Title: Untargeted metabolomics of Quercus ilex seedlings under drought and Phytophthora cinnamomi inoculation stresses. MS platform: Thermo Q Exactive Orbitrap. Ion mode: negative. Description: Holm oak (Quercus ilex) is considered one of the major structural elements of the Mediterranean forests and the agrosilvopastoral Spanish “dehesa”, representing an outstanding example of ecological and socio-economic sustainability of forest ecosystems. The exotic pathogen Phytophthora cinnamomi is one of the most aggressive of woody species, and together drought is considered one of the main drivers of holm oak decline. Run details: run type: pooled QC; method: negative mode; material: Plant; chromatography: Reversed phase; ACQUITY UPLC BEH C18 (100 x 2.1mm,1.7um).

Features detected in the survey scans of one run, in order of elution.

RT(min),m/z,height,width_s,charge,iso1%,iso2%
0.42,152.9783,6.5e6,1,-,-,-
0.42,356.9216,4.6e6,1,-,-,-
0.42,454.9262,4.0e6,1,1,39,43
0.42,470.9024,3.6e6,1,-,-,-
0.42,189.9313,2.9e6,3,-,-,-
0.42,162.9827,2.2e6,1,-,-,-
0.42,426.9310,2.1e6,1,-,-,-
0.42,312.9509,1.5e6,3,-,-,-
0.42,134.9877,1.4e6,1,-,-,-
0.42,476.9202,1.2e6,3,-,-,-
0.42,190.9282,1.1e6,1,-,-,-
0.42,371.8985,8.4e5,1,-,-,-
0.42,115.9205,8.2e5,1,-,-,-
0.43,228.9632,7.5e6,1,-,-,-
0.43,424.9073,7.5e6,1,-,-,-
0.43,227.9661,6.1e6,1,1,17,-
0.43,492.8948,3.0e6,1,-,-,-
0.43,210.9919,2.4e6,1,-,-,-
0.43,576.8565,2.3e6,1,1,31,-
0.43,176.9620,1.6e6,2,-,-,-
0.43,287.0844,1.5e6,2,-,-,-
0.43,430.9274,1.4e6,1,-,-,-
0.43,204.9567,1.2e6,2,-,-,-
0.43,258.9169,1.0e6,1,-,-,-
0.43,355.0717,9.4e5,1,-,-,-
0.43,257.9187,9.0e5,1,-,-,-
0.43,326.9006,4.5e6,1,1,14,27
0.43,462.8757,3.4e6,1,-,-,-
0.43,446.9016,3.3e6,1,-,-,-
0.43,410.8623,2.6e6,1,-,-,-
0.43,478.8498,2.0e6,1,-,-,-
0.44,500.8441,6.8e6,1,-,-,-
0.44,316.9473,6.2e6,1,1,6,-
0.44,484.8700,6.0e6,1,1,7,-
0.44,400.9086,6.0e6,1,-,-,-
0.44,241.0915,5.7e6,2,1,8,-
0.44,296.8817,5.6e6,1,-,-,-
0.44,516.8174,4.5e6,1,-,-,-
0.44,568.8311,4.1e6,1,-,-,-
0.44,448.8305,3.9e6,1,-,-,-
0.44,584.8049,3.9e6,1,-,-,-
0.44,257.0654,3.2e6,1,-,-,-
0.44,652.7925,3.0e6,1,-,-,-
0.44,552.8571,2.7e6,1,-,-,-
0.44,468.8960,2.5e6,1,-,-,-
0.44,380.8430,2.3e6,1,-,-,-
0.44,366.8668,2.2e6,1,-,-,-
0.44,636.8184,2.1e6,1,-,-,-
0.44,325.0526,2.1e6,1,-,-,-
0.44,668.7664,2.1e6,1,-,-,-
0.44,434.8543,1.9e6,1,-,-,-
0.44,384.9348,1.8e6,1,-,-,-
0.44,720.7799,1.7e6,1,-,-,-
0.44,309.0788,1.6e6,1,-,-,-
0.44,418.8806,1.4e6,1,-,-,-
0.44,232.9867,1.4e6,2,-,-,-
0.44,393.0400,1.3e6,1,-,-,-
0.44,620.8447,1.3e6,1,-,-,-
0.44,298.8797,1.2e6,1,-,-,-
0.44,409.0139,1.0e6,1,-,-,-
0.44,536.8832,9.9e5,1,-,-,-
0.44,704.8057,9.5e5,1,-,-,-
0.44,164.9988,8.7e5,1,-,-,-
0.44,654.7913,8.0e5,1,-,-,-
0.44,212.9206,3.1e6,1,-,-,-
0.44,286.8644,8.3e5,1,-,-,-
0.45,154.0620,3.3e6,2,-,-,-
0.45,270.8905,1.4e6,1,-,-,-
0.45,186.9292,1.2e6,1,-,-,-
0.45,270.8999,1.0e6,1,-,-,-
0.45,118.0507,6.3e6,1,-,-,-
0.45,325.1245,4.1e6,1,-,-,-
0.45,104.9536,3.1e6,2,-,-,-
0.45,114.0194,2.5e6,1,-,-,-
0.45,78.9587,1.9e6,1,-,-,-
0.45,154.9184,1.7e6,1,-,-,-
0.45,229.0227,1.3e6,1,-,-,-
0.46,108.9017,5.7e6,1,-,-,-
0.46,170.9017,4.1e6,2,-,-,-
0.46,116.9283,3.9e6,2,-,-,-
0.46,110.8987,2.9e6,1,-,-,-
0.46,216.9280,2.8e6,2,-,-,-
0.46,156.9251,2.6e6,1,-,-,-
0.46,82.9718,1.2e6,1,-,-,-
0.46,334.9911,1.0e6,1,-,-,-
0.46,278.0545,9.5e5,1,-,-,-
0.46,195.8106,7.6e6,2,-,-,-
0.46,305.0638,6.7e6,2,-,-,-
0.46,128.0351,4.6e6,2,-,-,-
0.46,162.8387,4.6e6,2,-,-,-
0.46,217.0184,3.3e6,2,-,-,-
0.46,216.5309,2.6e6,2,-,-,-
0.46,247.0583,2.2e6,2,-,-,-
0.46,326.1083,2.0e6,1,-,-,-
0.46,80.9747,2.0e6,2,-,-,-
0.46,132.9460,1.8e6,2,-,-,-
0.46,164.8357,1.3e6,2,-,-,-
0.46,201.8015,1.2e6,1,-,-,-
0.46,419.0488,1.2e6,1,-,-,-
0.46,220.0820,1.0e6,2,-,-,-
